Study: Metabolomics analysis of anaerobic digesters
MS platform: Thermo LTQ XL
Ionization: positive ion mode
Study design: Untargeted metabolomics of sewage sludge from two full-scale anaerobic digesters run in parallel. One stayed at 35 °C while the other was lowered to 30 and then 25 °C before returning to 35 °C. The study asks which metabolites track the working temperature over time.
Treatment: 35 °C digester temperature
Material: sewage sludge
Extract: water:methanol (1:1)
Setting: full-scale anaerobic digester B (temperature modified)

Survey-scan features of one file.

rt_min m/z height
8.16 433.739 4.2e4
8.16 146.093 2.4e4
8.16 475.827 1.1e4
8.17 165.109 3.5e5
8.17 472.316 2.1e5
8.17 453.343 1.2e5
8.17 288.117 2.5e4
8.17 414.761 1.8e4
8.17 446.291 1.8e4
8.17 81.987 1.5e4
8.17 334.274 1.5e4
8.17 412.778 1.1e4
8.17 171.068 1.0e4
8.18 60.044 3.0e5
8.18 423.275 1.3e5
8.18 422.268 2.3e4
8.18 400.254 1.9e4
8.18 325.072 1.9e4
8.18 387.246 1.6e4
8.18 464.334 1.6e4
8.18 500.380 1.4e4
8.18 366.202 1.1e4
8.18 402.313 1.1e4
8.18 254.157 9.7e3
8.20 253.085 1.7e4
8.21 138.091 2.7e4
8.21 295.165 1.9e4
8.21 415.262 1.3e4
8.21 434.791 1.3e4
8.21 286.099 1.1e4
8.23 164.106 1.1e5
8.23 409.259 5.0e4
8.23 109.076 2.3e4
8.23 447.765 1.5e4
8.23 105.042 9.0e3
8.23 83.060 8.3e3
8.24 204.141 1.9e4
8.24 164.098 1.6e4
8.26 286.107 3.5e4
8.26 100.112 1.2e4
8.26 334.045 1.1e4
8.26 441.809 9.1e3
8.27 309.180 3.2e4
8.27 419.723 1.8e4
8.27 286.129 9.8e3
8.27 281.149 8.9e3
8.29 445.287 1.4e5
8.29 202.180 6.6e4
8.29 118.086 4.6e4
8.29 455.752 3.6e4
8.29 266.157 3.0e4
8.29 449.216 2.1e4
8.29 370.997 2.0e4
8.29 316.222 1.9e4
8.29 330.238 1.8e4
8.29 123.089 1.8e4
8.29 335.038 1.7e4
8.29 446.339 1.4e4
8.29 232.144 1.2e4
8.29 111.091 1.2e4
8.29 286.101 1.2e4
8.29 422.769 1.1e4
8.30 165.109 3.5e5
8.30 333.042 1.5e5
8.30 467.300 8.8e4
8.30 178.125 3.2e4
8.30 114.091 2.5e4
8.30 500.280 1.9e4
8.30 346.233 1.2e4
8.30 358.368 1.1e4
8.30 458.296 1.1e4
8.32 130.159 3.1e5
8.32 64.015 2.6e5
8.32 325.072 2.2e4
8.32 263.178 1.2e4
8.32 352.064 8.5e3
8.33 431.774 2.9e4
8.33 164.079 2.0e4
8.33 164.049 1.8e4
8.33 146.099 1.2e4
8.33 468.353 1.0e4
8.33 456.805 9.9e3
8.33 164.093 9.1e3
8.35 237.123 1.8e4
8.35 376.320 1.7e4
8.35 166.117 9.2e3
8.36 467.802 4.8e4
8.36 164.140 1.8e4
8.36 150.094 1.5e4
8.36 355.024 1.1e4
8.36 222.151 1.1e4
8.36 483.357 9.7e3
8.36 87.091 9.4e3
8.36 485.836 8.7e3
8.38 350.068 5.6e4
8.38 477.765 4.3e4
8.38 444.280 2.2e4
8.39 431.272 5.2e4
8.39 480.243 1.6e4
8.39 114.091 1.6e4
